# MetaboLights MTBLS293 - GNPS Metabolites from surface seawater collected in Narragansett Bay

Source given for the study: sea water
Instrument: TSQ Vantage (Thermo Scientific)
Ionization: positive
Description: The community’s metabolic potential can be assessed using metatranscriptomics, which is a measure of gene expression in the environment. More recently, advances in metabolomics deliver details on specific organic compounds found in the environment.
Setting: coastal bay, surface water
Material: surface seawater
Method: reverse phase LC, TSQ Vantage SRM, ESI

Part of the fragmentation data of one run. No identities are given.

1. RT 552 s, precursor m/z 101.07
mz: [54.9552,58.9928,59.9189,82.8708]
rel: [5,21,100,18]

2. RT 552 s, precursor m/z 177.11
mz: [101.0305,121.0672,130.9424,136.0136,141.1539,147.1012,149.0498,155.9057,158.9817,168.0719,174.0663]
rel: [49,5,37,9,7,6,100,5,20,52,11]

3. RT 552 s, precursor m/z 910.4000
mz: [357.1906,443.8681,456.3773,596.2858,597.1307,759.4553,763.4927,772.4167,776.7902,779.4167,838.1354,848.6320,892.5885,893.3227]
rel: [19,24,39,43,18,11,43,9,36,11,61,27,100,43]

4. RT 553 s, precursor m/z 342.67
mz: [183.9184,210.9875,228.2290,250.0581,261.0875,264.7809,266.1673,278.8187,298.9116,301.1400,322.2190,324.1383,325.1744,326.1320]
rel: [7,29,15,17,53,6,9,7,21,7,6,100,73,8]

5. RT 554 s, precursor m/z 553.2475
mz: [192.9633,237.1395,277.3486,365.3934,373.1162,389.3359,391.0824,417.0150,434.6625,441.3456,448.1789,493.0657,535.2038,543.4867]
rel: [7,7,7,9,9,10,17,9,7,7,11,7,100,14]

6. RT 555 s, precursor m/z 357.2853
mz: [182.9617,278.1773,299.2383,301.3724,310.9599,312.2312,313.2246,320.9252,321.9973,339.2945,340.2679,348.3742,348.9923,351.3224]
rel: [9,7,10,17,26,12,8,6,12,37,100,15,14,14]

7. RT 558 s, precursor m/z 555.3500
mz: [229.0787,256.8541,311.1882,325.3690,327.0244,328.1958,343.1293,423.1376,440.3250,467.3197,509.3939,537.1786,538.5402,546.3345]
rel: [28,13,24,64,98,19,37,17,13,14,40,100,37,31]

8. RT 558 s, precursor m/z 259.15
mz: [123.0470,164.8727,172.7895,199.1579,200.9424,213.0539,216.9697,217.9259,223.0707,228.9336,235.9410,237.9896,240.2224,241.1526]
rel: [9,19,12,6,11,44,9,100,7,7,12,11,7,49]

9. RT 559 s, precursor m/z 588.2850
mz: [246.9740,334.1842,391.8897,393.1355,440.1028,501.8050,536.1812,542.5123,551.0596,552.9752,554.1441,559.4994,571.2049,572.1608]
rel: [22,20,39,35,96,30,56,22,18,18,100,15,41,22]

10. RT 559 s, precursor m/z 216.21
mz: [171.0866,171.9749,174.9108,192.8488,197.9011,199.0588,207.1611]
rel: [26,9,44,12,100,57,17]

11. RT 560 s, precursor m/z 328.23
mz: [265.0669,283.0549,286.9870,310.1931,311.0591,328.2332]
rel: [5,12,7,12,100,5]

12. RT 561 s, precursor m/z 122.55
mz: [88.9725,94.8797,102.0823]
rel: [10,100,38]
